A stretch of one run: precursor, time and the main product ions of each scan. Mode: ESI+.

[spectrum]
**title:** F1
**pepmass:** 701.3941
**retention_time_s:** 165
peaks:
644.017   100; 701.389   30; 645.006   14; 153.013   9; 466.898   9; 612.844   9
667.002   9; 185.170   8; 216.928   8; 506.834   8

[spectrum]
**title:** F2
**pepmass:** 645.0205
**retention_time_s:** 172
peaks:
530.470   100; 580.907   88; 443.081   85; 297.151   83; 522.906   83; 315.084   78
386.878   76; 426.941   66; 400.845   59; 645.026   59

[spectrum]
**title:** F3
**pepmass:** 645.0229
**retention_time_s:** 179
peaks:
389.361   100; 398.784   84; 540.837   75; 304.867   70; 526.855   68; 642.025   66
460.778   63; 533.141   63; 296.966   59; 211.143   57

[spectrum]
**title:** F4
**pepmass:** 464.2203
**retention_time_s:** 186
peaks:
464.218   100; 297.126   23; 288.160   9; 269.133   5; 346.129   5; 374.191   4
447.235   4; 251.075   4; 427.072   4; 255.050   3

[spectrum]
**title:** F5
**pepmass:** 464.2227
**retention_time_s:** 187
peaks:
297.129   100; 288.164   88; 314.128   70; 344.171   64; 246.994   57; 286.149   55
331.164   52; 336.918   51; 401.026   51; 337.068   49

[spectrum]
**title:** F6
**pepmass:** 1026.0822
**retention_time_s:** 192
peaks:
274.094   100; 204.090   66; 186.076   37; 292.105   31; 159.093   30; 138.058   28
275.097   28; 1020.264   27; 136.078   26; 991.663   26

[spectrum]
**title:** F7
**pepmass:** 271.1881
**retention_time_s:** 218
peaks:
271.190   100; 211.951   7; 216.971   7; 191.146   6; 151.155   4; 137.961   4
174.827   4; 206.117   3

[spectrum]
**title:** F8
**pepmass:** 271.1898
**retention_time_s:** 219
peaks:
271.190   100; 229.015   6; 151.150   6; 207.062   6; 251.133   6; 210.968   5
256.265   5; 231.013   4; 195.136   4

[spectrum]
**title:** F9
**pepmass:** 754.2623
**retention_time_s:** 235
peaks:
299.141   100; 584.262   63; 184.075   47; 450.118   32; 468.124   16; 300.144   15
585.265   13; 269.155   11; 585.212   11; 286.135   10

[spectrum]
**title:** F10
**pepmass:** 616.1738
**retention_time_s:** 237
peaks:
616.176   100; 557.159   20; 558.160   18; 250.909   16; 313.125   14; 209.081   12
393.006   11; 240.882   10; 335.226   10; 582.944   10

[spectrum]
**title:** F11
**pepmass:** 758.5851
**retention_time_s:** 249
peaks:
184.073   100; 752.396   12; 496.346   10; 700.400   9; 756.595   9; 159.089   8
612.524   8; 645.966   8; 329.189   8; 382.101   7

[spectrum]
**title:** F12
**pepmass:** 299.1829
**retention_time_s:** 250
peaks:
299.183   100; 233.901   24; 109.066   12; 212.138   12; 238.863   12; 123.113   11
203.069   10; 253.194   10; 237.915   9; 243.215   9

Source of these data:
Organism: Homo sapiens
Acquired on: maXis
Preparation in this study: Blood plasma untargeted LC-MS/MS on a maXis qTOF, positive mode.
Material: blood plasma
Method: LC-MS/MS positive mode maXis
Treatment: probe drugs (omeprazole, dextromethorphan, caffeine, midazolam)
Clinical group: before antibiotics
Time: 005 min after dosing
Project: INN - Drug Metabolism Blood
Repository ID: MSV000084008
